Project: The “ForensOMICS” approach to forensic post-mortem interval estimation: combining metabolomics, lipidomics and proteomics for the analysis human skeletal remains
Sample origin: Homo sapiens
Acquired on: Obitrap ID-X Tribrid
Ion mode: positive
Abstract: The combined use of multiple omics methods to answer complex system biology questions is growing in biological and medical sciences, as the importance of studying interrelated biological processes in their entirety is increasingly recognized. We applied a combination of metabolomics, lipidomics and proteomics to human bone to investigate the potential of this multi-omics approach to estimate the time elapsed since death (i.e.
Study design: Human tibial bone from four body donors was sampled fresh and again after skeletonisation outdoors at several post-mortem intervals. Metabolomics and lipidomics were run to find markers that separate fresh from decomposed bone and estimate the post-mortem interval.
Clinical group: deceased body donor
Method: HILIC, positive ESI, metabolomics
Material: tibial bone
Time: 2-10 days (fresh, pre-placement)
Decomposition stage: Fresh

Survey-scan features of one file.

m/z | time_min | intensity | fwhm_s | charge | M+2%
861.668 | 4.17 | 1.3e5 | 3 | - | -
901.623 | 4.17 | 1.2e5 | 8 | - | -
154.097 | 4.17 | 1.2e5 | 5 | - | -
555.352 | 4.17 | 1.2e5 | 4 | - | -
552.482 | 4.17 | 1.2e5 | 2 | - | -
570.456 | 4.17 | 1.2e5 | 2 | - | -
371.227 | 4.17 | 1.2e5 | 3 | - | -
568.399 | 4.17 | 1.1e5 | 2 | - | -
467.300 | 4.17 | 1.1e5 | 3 | 2 | -
549.060 | 4.17 | 1.1e5 | 3 | - | -
964.711 | 4.17 | 1.1e5 | 3 | - | -
424.219 | 4.17 | 1.1e5 | 6 | - | -
844.082 | 4.17 | 1.1e5 | 3 | - | -
508.456 | 4.17 | 1.1e5 | 3 | - | -
489.313 | 4.17 | 1.1e5 | 2 | - | -
452.394 | 4.17 | 1.0e5 | 2 | - | -
735.020 | 4.17 | 1.0e5 | 3 | - | -
544.241 | 4.17 | 1.0e5 | 4 | - | -
394.352 | 4.17 | 1.0e5 | 2 | - | -
588.267 | 4.17 | 9.8e4 | 3 | - | -
467.260 | 4.17 | 9.8e4 | 6 | - | -
512.414 | 4.17 | 9.7e4 | 3 | - | -
622.439 | 4.17 | 9.7e4 | 2 | - | -
594.945 | 4.17 | 9.7e4 | 5 | - | -
489.242 | 4.17 | 9.5e4 | 7 | - | -
614.482 | 4.17 | 9.5e4 | 2 | - | -
311.170 | 4.17 | 9.4e4 | 3 | - | -
923.635 | 4.17 | 9.4e4 | 2 | 2 | -
764.371 | 4.17 | 9.3e4 | 3 | - | -
841.521 | 4.17 | 9.3e4 | 2 | - | -
700.555 | 4.17 | 9.2e4 | 4 | 1 | -
363.165 | 4.17 | 9.2e4 | 6 | - | -
616.958 | 4.17 | 9.2e4 | 3 | - | -
500.215 | 4.17 | 9.1e4 | 4 | - | -
445.287 | 4.17 | 9.0e4 | 3 | - | -
550.919 | 4.17 | 8.9e4 | 4 | - | -
385.208 | 4.17 | 8.7e4 | 5 | - | -
676.319 | 4.17 | 8.0e4 | 6 | - | -
754.472 | 4.17 | 8.0e4 | 3 | - | -
384.224 | 4.17 | 8.0e4 | 6 | - | -
597.749 | 4.17 | 7.8e4 | 3 | 3 | -
514.388 | 4.17 | 7.8e4 | 2 | - | -
553.019 | 4.17 | 7.8e4 | 5 | - | -
275.102 | 4.17 | 7.5e4 | 3 | - | -
464.298 | 4.17 | 7.4e4 | 4 | 3 | -
611.051 | 4.17 | 7.2e4 | 5 | - | -
632.293 | 4.17 | 7.1e4 | 6 | - | -
282.144 | 4.17 | 7.0e4 | 7 | - | -
375.346 | 4.17 | 6.7e4 | 4 | - | -
428.249 | 4.17 | 6.7e4 | 5 | - | -
945.648 | 4.17 | 6.5e4 | 4 | - | -
672.408 | 4.17 | 6.4e4 | 2 | - | -
921.688 | 4.17 | 6.4e4 | 4 | - | -
760.462 | 4.17 | 6.4e4 | 7 | - | -
627.100 | 4.17 | 6.3e4 | 3 | - | -
556.440 | 4.17 | 6.3e4 | 12 | - | -
346.139 | 4.17 | 5.9e4 | 8 | - | -
469.861 | 4.17 | 5.9e4 | 15 | - | -
393.209 | 4.17 | 5.9e4 | 4 | - | -
464.430 | 4.17 | 5.9e4 | 12 | - | -
150.058 | 4.17 | 5.9e4 | 5 | - | -
135.091 | 4.17 | 5.9e4 | 5 | - | -
887.607 | 4.17 | 5.8e4 | 3 | - | -
160.133 | 4.18 | 1.7e5 | 6 | - | -
494.318 | 4.18 | 6.3e4 | 7 | - | -
156.076 | 4.22 | 1.0e5 | 6 | - | -
351.163 | 4.22 | 8.8e4 | 8 | - | -
329.181 | 4.22 | 6.1e4 | 9 | - | -
139.047 | 4.23 | 8.7e4 | 6 | - | -
464.313 | 4.24 | 1.1e5 | 7 | - | -
312.154 | 4.24 | 9.3e4 | 10 | - | -
508.375 | 4.24 | 6.9e4 | 7 | - | -
144.113 | 4.24 | 6.8e4 | 5 | - | -
337.148 | 4.24 | 6.1e4 | 7 | - | -
315.165 | 4.24 | 6.0e4 | 7 | - | -
356.192 | 4.25 | 6.3e4 | 9 | - | -
357.176 | 4.26 | 9.5e4 | 7 | - | -
379.158 | 4.26 | 6.7e4 | 7 | - | -
158.092 | 4.27 | 8.7e4 | 6 | - | -
238.118 | 4.27 | 6.3e4 | 4 | - | -
240.095 | 4.29 | 7.7e4 | 9 | - | -
144.982 | 4.31 | 3.0e5 | 35 | - | -
550.417 | 4.31 | 1.7e5 | 42 | - | -
111.091 | 4.31 | 1.3e5 | 9 | - | -
252.095 | 4.31 | 1.3e5 | 5 | - | -
192.138 | 4.31 | 1.1e5 | 10 | - | -
170.128 | 4.31 | 1.0e5 | 5 | - | -
429.179 | 4.31 | 7.4e4 | 2 | - | -
518.319 | 4.31 | 7.1e4 | 7 | - | -
680.478 | 4.31 | 6.8e4 | 81 | - | -
137.045 | 4.31 | 6.8e4 | 6 | - | -
214.118 | 4.31 | 6.5e4 | 5 | - | -
102.127 | 4.31 | 6.3e4 | 61 | - | -
651.788 | 4.31 | 6.1e4 | 9 | - | -
776.484 | 4.31 | 5.9e4 | 17 | - | -
232.082 | 4.32 | 1.6e5 | 5 | - | -
281.123 | 4.33 | 1.2e5 | 6 | - | -
252.108 | 4.36 | 1.7e5 | 6 | - | -
345.029 | 4.36 | 1.3e5 | 6 | - | -
487.104 | 4.36 | 1.1e5 | 5 | - | -
